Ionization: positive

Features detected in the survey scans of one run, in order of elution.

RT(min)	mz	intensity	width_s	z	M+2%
17.06	497.399	8.8e1	5	-	-
17.06	436.384	8.8e1	4	-	-
17.06	474.395	8.7e1	5	-	-
17.06	702.691	7.2e1	3	-	-
17.06	981.843	7.0e1	9	-	-
17.06	935.770	6.1e1	5	-	-
17.06	789.615	5.8e1	5	-	-
17.06	918.749	4.8e1	5	-	-
17.06	567.467	1.6e2	4	-	-
17.06	518.452	1.6e2	43	-	-
17.06	654.577	1.5e2	8	-	-
17.06	655.560	1.5e2	13	-	-
17.06	510.488	1.5e2	8	-	-
17.06	406.327	1.4e2	5	-	-
17.06	497.475	1.4e2	15	-	-
17.06	431.344	1.4e2	5	-	-
17.06	712.618	1.3e2	31	-	-
17.06	439.396	1.2e2	21	-	-
17.06	516.436	1.2e2	27	-	-
17.06	411.361	9.7e1	3	-	-
17.06	352.321	8.7e1	3	-	-
17.06	175.150	7.2e1	3	-	-
17.06	211.172	7.1e1	3	-	-
17.06	1037.898	6.4e1	10	-	-
17.06	991.851	5.6e1	5	-	-
17.06	1005.866	5.4e1	6	-	-
17.07	441.381	1.6e2	4	-	-
17.07	483.452	1.5e2	4	-	-
17.07	698.601	1.5e2	5	-	-
17.07	697.599	1.5e2	12	-	-
17.07	435.370	1.4e2	22	-	-
17.07	478.422	1.4e2	17	-	-
17.07	669.576	1.2e2	7	-	-
17.07	711.607	1.2e2	3	-	-
17.07	728.617	1.2e2	5	-	-
17.07	433.351	1.2e2	28	-	-
17.07	406.331	1.2e2	7	-	-
17.07	471.377	1.1e2	9	1	-
17.07	726.625	1.1e2	6	-	-
17.07	512.518	9.8e1	13	-	-
17.07	743.618	8.3e1	6	-	-
17.07	732.577	7.0e1	4	-	-
17.07	979.832	6.1e1	16	-	-
17.07	937.767	5.8e1	10	-	-
17.07	967.825	5.3e1	7	-	-
17.07	1073.917	5.3e1	5	-	-
17.07	907.756	4.9e1	3	-	-
17.07	995.850	4.7e1	7	-	-
17.08	661.575	1.7e2	4	-	-
17.08	641.542	1.6e2	13	-	-
17.08	476.410	1.2e2	14	-	-
17.08	462.392	1.1e2	16	-	-
17.08	502.417	1.0e2	7	-	-
17.08	417.313	9.7e1	5	-	-
17.08	474.385	8.1e1	8	-	-
17.08	741.639	8.0e1	4	-	-
17.08	731.580	7.8e1	4	-	-
17.08	904.726	6.2e1	6	-	-
17.08	768.669	6.1e1	4	-	-
17.08	977.824	6.1e1	3	-	-
17.08	832.649	5.9e1	5	-	-
17.08	1045.909	5.8e1	5	-	-
17.09	686.604	1.5e2	8	-	-
17.09	639.559	1.5e2	5	-	-
17.09	466.423	1.1e2	7	-	-
17.09	450.393	1.1e2	8	-	-
17.09	421.358	8.8e1	5	-	-
17.09	446.347	7.7e1	5	-	-
17.09	392.300	7.0e1	4	-	-
17.09	434.368	6.7e1	4	-	-
17.09	1023.888	6.2e1	10	-	-
17.09	985.846	5.2e1	7	-	-
17.09	903.704	5.0e1	5	-	-
17.09	1038.903	4.9e1	6	-	-
17.09	538.173	4.9e1	4	-	-
17.10	410.356	1.7e2	14	-	-
17.10	438.386	1.7e2	25	-	-
17.10	657.552	1.6e2	14	-	-
17.10	441.375	1.6e2	5	-	-
17.10	701.591	1.2e2	3	-	-
17.10	679.583	1.2e2	3	-	-
17.10	687.588	1.2e2	8	-	-
17.10	478.428	1.1e2	10	-	-
17.10	713.621	1.0e2	11	-	-
17.10	420.344	5.9e1	3	-	-
17.10	996.846	4.7e1	5	-	-
17.11	512.418	1.6e2	9	-	-
17.11	657.560	1.5e2	7	-	-
17.11	469.431	1.4e2	3	-	-
17.11	403.308	9.6e1	8	-	-
17.11	727.615	9.5e1	5	-	-
17.11	1087.946	5.1e1	4	-	-
17.12	459.361	1.7e2	25	-	-
17.12	396.338	1.5e2	12	-	-
17.12	540.539	1.4e2	14	-	-
17.12	393.325	1.4e2	6	-	-
17.12	415.307	1.1e2	33	-	-
17.12	726.641	1.1e2	8	-	-
17.12	380.330	1.0e2	8	-	-
17.12	702.675	8.4e1	3	-	-
